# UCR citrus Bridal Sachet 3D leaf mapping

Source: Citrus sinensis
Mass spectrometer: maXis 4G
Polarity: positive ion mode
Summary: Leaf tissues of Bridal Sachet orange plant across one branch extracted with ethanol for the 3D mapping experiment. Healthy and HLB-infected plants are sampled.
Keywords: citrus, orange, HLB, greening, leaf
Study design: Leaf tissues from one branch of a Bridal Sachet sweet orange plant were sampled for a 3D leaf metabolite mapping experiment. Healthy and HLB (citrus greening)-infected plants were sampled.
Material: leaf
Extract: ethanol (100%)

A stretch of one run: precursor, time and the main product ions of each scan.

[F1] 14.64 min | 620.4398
620.4418 <1000> 603.4162 <190> 233.1907 <94> 277.2150 <66> 89.0563 <54>
133.0831 <51> 604.4139 <39> 177.1120 <38> 165.0905 <37> 321.2460 <25>
147.0793 <23> 221.1363 <19> 491.2842 <19> 87.0395 <15> 234.1946 <15>
605.4210 <15> 209.1188 <14> 163.1093 <14> 327.2021 <12> 135.0759 <11>
278.2235 <11> 492.2926 <11> 121.0618 <10> 175.1145 <10> 158.9788 <9>
276.1577 <9> 166.0979 <8> 359.1994 <7>

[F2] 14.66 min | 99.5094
87.9991 <1000> 99.5077 <708> 97.0077 <567> 88.9987 <260> 89.4962 <197>

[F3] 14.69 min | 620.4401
620.4414 <1000> 603.4128 <206> 277.2199 <123> 233.1909 <88> 133.0814 <82>
147.0781 <80> 89.0543 <57> 605.4404 <54> 604.4161 <51> 603.4684 <45>
121.0633 <38> 612.9108 <36> 165.0894 <35> 175.0952 <31> 191.0987 <30>
491.2854 <30> 171.0712 <27> 334.8089 <27> 135.1065 <25> 136.0840 <25>
177.1113 <25> 484.7633 <25> 135.0792 <24> 278.2426 <23> 366.2747 <22>
117.0882 <21> 492.7552 <20> 286.2280 <19>

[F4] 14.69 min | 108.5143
87.0010 <1000> 96.0040 <645> 93.0172 <183> 90.9437 <118> 86.0007 <112>

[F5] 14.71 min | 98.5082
96.0049 <1000> 87.0009 <851> 97.0057 <228> 86.0033 <129> 77.9983 <112>

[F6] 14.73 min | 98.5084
96.0052 <1000> 86.9997 <930> 97.0061 <227> 95.0061 <114> 90.9406 <74>

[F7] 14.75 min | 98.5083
96.0054 <1000> 86.9992 <552> 79.0124 <145> 82.9915 <117> 88.0178 <117>
97.0053 <85> 88.0008 <73>

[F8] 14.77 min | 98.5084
87.0004 <1000> 96.0067 <338> 87.9994 <220> 97.0058 <180> 85.9983 <115>
95.0074 <70>

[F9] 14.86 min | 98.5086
96.0057 <1000> 87.0008 <988> 77.9942 <130> 96.0729 <77> 97.0062 <72>
94.0096 <70> 95.0069 <55> 89.9355 <46> 95.9524 <26>

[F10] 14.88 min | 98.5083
96.0054 <1000> 86.9997 <624> 97.0081 <195> 90.9450 <74> 88.9448 <63>
92.9445 <58> 96.0839 <49>

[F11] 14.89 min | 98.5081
96.0049 <1000> 86.9996 <540> 90.9490 <127> 89.0069 <50> 91.0131 <45>
90.0042 <43> 85.9974 <19>

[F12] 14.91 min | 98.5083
87.0001 <1000> 96.0047 <673> 97.0076 <119> 96.1210 <38> 94.9817 <37>
77.9945 <36> 86.0006 <34> 89.9643 <34> 88.9961 <27>

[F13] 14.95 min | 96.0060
86.9998 <1000> 96.0069 <455> 77.9939 <236> 85.0013 <66> 90.9474 <62>
81.9328 <56> 88.9971 <56> 88.0047 <50> 94.0092 <50> 88.9438 <48>
85.9439 <45> 92.9449 <33> 90.9307 <31>
